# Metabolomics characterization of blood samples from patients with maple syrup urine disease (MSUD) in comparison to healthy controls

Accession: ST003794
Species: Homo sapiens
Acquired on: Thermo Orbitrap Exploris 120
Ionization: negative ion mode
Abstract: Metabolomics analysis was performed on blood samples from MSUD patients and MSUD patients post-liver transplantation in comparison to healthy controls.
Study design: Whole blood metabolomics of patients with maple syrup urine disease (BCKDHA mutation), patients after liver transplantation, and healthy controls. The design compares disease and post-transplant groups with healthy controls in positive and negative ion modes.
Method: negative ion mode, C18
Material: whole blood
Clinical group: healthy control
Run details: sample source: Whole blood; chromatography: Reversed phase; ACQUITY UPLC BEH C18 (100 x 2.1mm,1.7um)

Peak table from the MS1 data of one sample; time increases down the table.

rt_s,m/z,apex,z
219,189.078,4.8e4,-
219,220.027,6.2e5,1
219,177.055,2.0e5,-
219,179.015,1.6e5,-
219,524.300,1.6e5,-
219,145.029,1.3e5,-
219,259.049,1.0e5,-
219,144.033,9.2e4,-
219,264.042,7.5e4,-
219,204.054,7.2e4,-
219,191.035,7.1e4,-
219,205.942,5.5e4,-
219,303.056,4.6e4,-
220,120.032,4.7e5,-
220,260.874,3.8e5,-
220,203.946,2.1e5,-
220,264.034,1.9e5,1
220,151.020,1.8e5,-
220,265.030,1.3e5,-
220,192.035,1.1e5,-
220,150.023,1.1e5,-
220,238.037,1.1e5,-
220,205.050,1.0e5,-
220,282.856,8.7e4,-
220,243.958,6.9e4,-
220,158.049,6.4e4,-
220,364.859,6.1e4,-
220,152.986,5.0e4,-
220,141.929,4.5e4,-
220,96.960,7.8e5,-
220,221.023,5.4e5,-
220,204.942,4.7e5,-
220,609.248,7.4e4,2
220,230.054,6.5e4,-
220,196.026,5.6e4,-
220,559.293,4.7e4,-
220,237.041,4.6e4,-
220,618.798,4.6e4,2
220,232.047,6.0e5,-
220,581.789,1.8e5,1
220,193.031,1.2e5,-
220,456.239,9.0e4,2
220,235.039,8.7e4,-
220,276.847,7.7e4,-
220,208.046,7.2e4,-
220,402.805,7.0e4,-
220,589.285,6.6e4,2
220,172.031,5.4e4,-
220,197.022,5.0e4,-
220,595.303,4.6e4,-
220,500.773,4.5e4,-
221,233.043,4.7e5,-
221,231.050,2.8e5,-
221,117.019,1.7e5,-
221,282.948,1.5e5,-
221,358.841,1.4e5,-
221,380.823,1.2e5,-
221,234.042,1.1e5,-
221,181.938,1.0e5,-
221,306.077,8.7e4,-
221,196.885,8.7e4,-
221,342.877,7.3e4,-
221,261.025,6.2e4,-
221,376.226,5.9e4,-
221,247.059,5.2e4,-
221,469.247,5.1e4,2
221,522.755,4.9e4,-
221,186.929,4.8e4,-
221,133.009,4.6e4,-
221,378.242,4.3e5,1
221,216.909,3.1e5,-
221,200.945,2.1e5,-
221,482.255,2.1e5,2
221,380.257,2.0e5,1
221,194.927,1.6e5,-
221,217.018,1.4e5,-
221,468.239,1.1e5,2
221,481.247,7.6e4,2
221,478.791,6.4e4,-
221,506.247,5.1e4,-
221,182.997,4.6e4,-
221,594.295,4.6e4,2
221,219.010,4.2e5,-
221,581.288,2.3e5,1
221,233.026,1.1e5,-
221,165.019,9.8e4,-
221,207.047,8.6e4,-
221,153.016,8.6e4,-
221,336.859,7.4e4,-
221,298.922,5.2e4,-
221,132.030,5.2e4,-
221,216.919,4.8e4,-
221,218.014,4.4e5,-
221,188.040,3.0e5,1
221,173.028,2.9e5,-
221,262.021,1.3e5,-
221,209.042,6.3e4,-
221,152.019,6.2e4,-
221,178.963,5.5e4,-
222,189.036,3.1e5,-
222,232.030,1.1e5,-
222,514.673,1.0e5,-
222,147.030,7.0e4,-
222,133.014,6.1e4,-
222,187.044,1.2e5,-
222,246.062,6.2e4,-
222,103.004,1.2e5,-
222,318.858,8.0e4,-
222,114.936,7.9e4,-
222,206.050,7.1e4,-
222,290.016,6.8e4,-
222,158.925,5.9e4,-
222,515.681,5.4e4,-
222,291.012,4.5e4,-
223,245.013,6.0e4,-
223,246.009,1.8e5,-
223,177.002,8.8e4,-
223,522.238,5.1e4,2
223,88.988,4.8e5,-
223,247.005,1.7e5,-
224,202.002,5.7e5,1
224,201.006,1.6e5,-
224,217.014,1.6e5,-
224,216.018,1.1e5,-
224,144.033,6.8e4,-
224,113.022,5.2e4,-
224,114.984,4.7e4,-
225,263.013,6.0e4,-
225,230.869,8.4e4,-
225,130.017,1.7e5,-
225,218.993,4.1e5,1
225,163.040,2.4e5,-
225,233.009,1.1e5,-
225,96.970,6.1e4,-
226,158.939,5.7e5,-
226,116.929,4.2e5,-
226,217.997,3.1e5,-
226,200.859,2.5e5,-
226,131.014,2.3e5,-
226,162.044,1.8e5,-
226,232.013,8.1e4,-
226,305.023,9.3e4,-
226,223.020,8.2e4,-
226,215.922,5.2e4,-
226,99.006,7.0e4,-
226,246.981,6.6e4,-
226,217.000,7.6e4,-
226,201.859,5.7e4,-
227,116.929,4.8e5,-
227,120.032,4.1e5,-
227,149.024,1.5e5,-
227,387.026,5.6e4,-
227,345.016,5.4e4,-
227,80.917,7.4e5,-
227,143.991,1.1e5,-
228,89.024,4.4e5,-
228,148.028,1.2e5,-
229,206.900,8.3e4,-
230,156.895,9.7e4,-
230,264.952,5.0e4,-
230,78.919,7.7e5,-
231,204.900,6.1e4,-
231,116.929,7.5e5,-
231,127.001,3.3e5,-
231,203.901,5.5e4,-
231,166.994,1.7e5,-
232,80.917,7.8e5,-
232,158.893,7.7e4,-
233,80.917,7.7e5,-
233,78.919,7.2e5,-
233,130.944,3.9e5,-
233,156.895,1.3e5,-
233,216.854,3.7e5,-
233,127.001,3.0e5,-
234,100.934,3.5e5,-
235,120.032,4.3e5,-
235,164.896,1.0e5,-
235,80.917,7.9e5,-
236,78.919,7.3e5,-
236,93.021,2.2e5,-
236,117.929,1.2e5,-
238,216.854,3.8e5,-
238,159.939,3.6e5,-
238,100.934,3.2e5,-
238,162.931,8.1e4,-
238,78.919,7.3e5,-
238,158.893,1.1e5,-
239,135.043,1.3e5,1
239,206.900,5.6e4,-
239,127.001,2.8e5,-
239,117.929,1.2e5,-
239,130.944,3.1e5,-
239,100.934,3.1e5,-
240,80.917,7.5e5,-
240,160.893,2.3e5,-
240,161.894,1.3e5,-
240,121.030,6.0e4,-
240,162.893,3.2e5,-
240,117.929,1.4e5,-
241,141.017,7.6e5,-
241,127.001,2.8e5,-
241,156.895,2.0e5,-
241,80.917,7.5e5,-
241,158.893,1.3e5,-
241,114.934,6.0e4,-
241,262.819,5.9e4,-
242,78.919,7.1e5,-
242,164.896,1.4e5,-
242,240.871,6.6e4,-
242,93.021,2.1e5,-
242,130.944,3.2e5,-
242,238.870,4.6e4,-
242,206.900,4.6e4,-
243,162.893,3.3e5,-
243,80.917,7.5e5,-
243,78.919,7.4e5,-
243,100.934,3.1e5,-
243,160.038,2.1e5,-
243,161.894,1.3e5,-
243,204.904,7.2e4,-
244,202.903,4.8e4,-
244,216.854,3.8e5,-
244,160.893,2.2e5,-
244,159.894,2.2e5,-
244,93.021,2.1e5,-
244,260.818,4.9e4,-
245,126.965,7.4e5,-
245,162.893,3.1e5,-
245,93.021,2.1e5,-
245,158.893,1.2e5,-
246,66.010,1.7e5,-
247,78.919,7.2e5,-
247,127.001,2.6e5,-
247,93.021,2.1e5,-
248,234.976,3.3e5,-
248,78.919,7.4e5,-
248,117.929,1.4e5,-
248,130.944,2.9e5,-
248,127.001,2.5e5,-
249,80.917,7.7e5,-
249,158.893,1.1e5,-
249,216.854,3.6e5,-
250,234.976,3.6e5,-
250,117.929,1.4e5,-
251,203.082,3.9e5,-
251,134.895,3.3e5,-
251,256.846,5.3e4,-
251,166.994,1.4e5,-
251,112.015,7.1e4,-
251,80.917,7.5e5,-
251,130.944,2.7e5,-
251,160.038,2.2e5,-
251,177.968,9.7e4,-
252,78.919,7.6e5,-
252,234.976,4.3e5,-
252,120.032,4.5e5,-
252,100.934,2.6e5,-
253,80.917,7.7e5,-
253,127.001,2.6e5,-
253,93.021,2.2e5,-
253,66.010,1.8e5,-
254,234.976,4.9e5,-
254,126.965,7.5e5,-
254,78.919,7.4e5,-
254,225.125,3.6e5,-
255,234.976,5.5e5,-
255,160.038,2.0e5,-
255,117.929,1.5e5,-
255,80.917,7.8e5,-
255,166.994,1.3e5,1
255,161.046,1.2e5,-
255,161.914,8.2e4,-
255,134.895,3.5e5,-
255,136.892,1.3e5,-
256,187.010,7.6e4,-
256,127.001,2.6e5,-
256,117.929,1.6e5,-
256,93.021,2.3e5,-
257,80.917,7.7e5,-
257,66.010,1.7e5,-
257,100.934,2.4e5,-
258,141.017,6.2e5,-
259,234.976,7.2e5,-
259,216.854,3.8e5,-
259,117.929,1.8e5,-
259,135.043,1.5e5,-
259,130.944,2.3e5,-
260,141.017,6.2e5,-
260,217.003,4.1e5,-
260,118.927,5.1e4,-
260,100.934,2.3e5,-
261,80.917,7.8e5,-
261,78.919,7.6e5,-
261,112.015,7.5e4,-
262,78.919,7.4e5,-
262,114.934,8.8e4,-
262,100.934,2.2e5,-
263,126.965,7.6e5,-
263,93.021,2.2e5,-
263,66.010,1.8e5,-
265,118.927,5.5e4,-
265,216.854,5.0e5,-
265,161.046,1.1e5,-
265,112.015,7.9e4,-
266,78.919,7.2e5,-
266,141.017,6.1e5,-
266,100.934,2.1e5,-
266,66.010,1.8e5,-
266,117.929,2.1e5,-
266,217.003,5.7e5,-
266,177.968,3.2e5,-
266,166.994,1.3e5,-
268,217.003,5.9e5,-
268,158.939,2.2e5,-
268,135.042,1.7e5,-
268,117.929,2.2e5,-
268,160.038,2.2e5,-
268,100.934,2.1e5,-
268,235.979,6.6e4,-
268,78.919,7.6e5,-
269,93.021,2.3e5,-
269,112.015,7.8e4,-
269,118.927,6.7e4,-
270,216.854,5.4e5,-
270,217.003,6.6e5,-
270,159.939,3.1e5,-
270,93.021,2.3e5,-
271,121.030,5.9e4,-
271,225.125,3.5e5,-
271,80.917,7.5e5,-
272,158.939,2.6e5,-
272,216.854,6.0e5,-
272,100.934,2.0e5,-
273,80.917,7.7e5,-
273,217.003,7.1e5,-
273,200.859,7.4e4,-
273,66.010,1.9e5,-
274,118.016,7.7e4,-
274,112.015,7.8e4,-
274,127.001,2.6e5,-
274,93.021,2.2e5,-
275,141.017,5.9e5,-
275,117.929,2.5e5,-
275,158.939,2.7e5,-
275,160.038,2.3e5,-
275,100.934,2.1e5,-
275,235.979,7.1e4,-
276,126.965,7.8e5,-
276,93.021,2.3e5,-
276,161.022,1.1e5,-
277,93.021,2.5e5,1
277,161.936,1.2e5,-
278,117.929,2.6e5,-
278,127.001,2.4e5,-
278,158.939,2.8e5,-
278,217.003,7.8e5,-
278,126.965,7.5e5,-
278,216.854,6.4e5,-
278,159.939,3.4e5,-
278,160.038,2.2e5,-
279,162.893,1.1e5,-
279,147.959,1.4e5,-
279,66.010,1.7e5,-
280,141.017,5.8e5,-
280,158.939,3.0e5,-
280,100.934,2.0e5,-
280,126.965,7.7e5,-
280,93.021,2.3e5,-
281,160.038,2.2e5,-
281,66.010,1.8e5,-
281,216.854,6.9e5,-
281,127.001,2.3e5,-
281,114.934,1.3e5,-
281,160.038,1.9e5,-
282,177.968,6.2e5,-
282,112.015,8.4e4,-
282,117.929,2.9e5,-
282,166.994,1.4e5,-
283,161.046,1.2e5,-
283,114.934,1.4e5,-
284,78.919,7.4e5,-
284,141.017,5.7e5,-
284,158.939,3.6e5,-
284,127.001,2.3e5,-
285,100.934,2.2e5,-
285,117.929,2.9e5,-
285,66.010,1.9e5,-
285,118.016,8.3e4,-
286,161.022,1.1e5,-
286,78.919,7.7e5,-
286,160.038,2.6e5,-
286,66.010,1.9e5,-
286,176.950,1.0e5,-
286,225.125,4.0e5,-
286,158.939,3.6e5,1
287,135.042,1.8e5,1
287,177.968,7.4e5,-
287,159.939,3.3e5,-
287,141.017,5.1e5,-
288,66.010,1.7e5,-
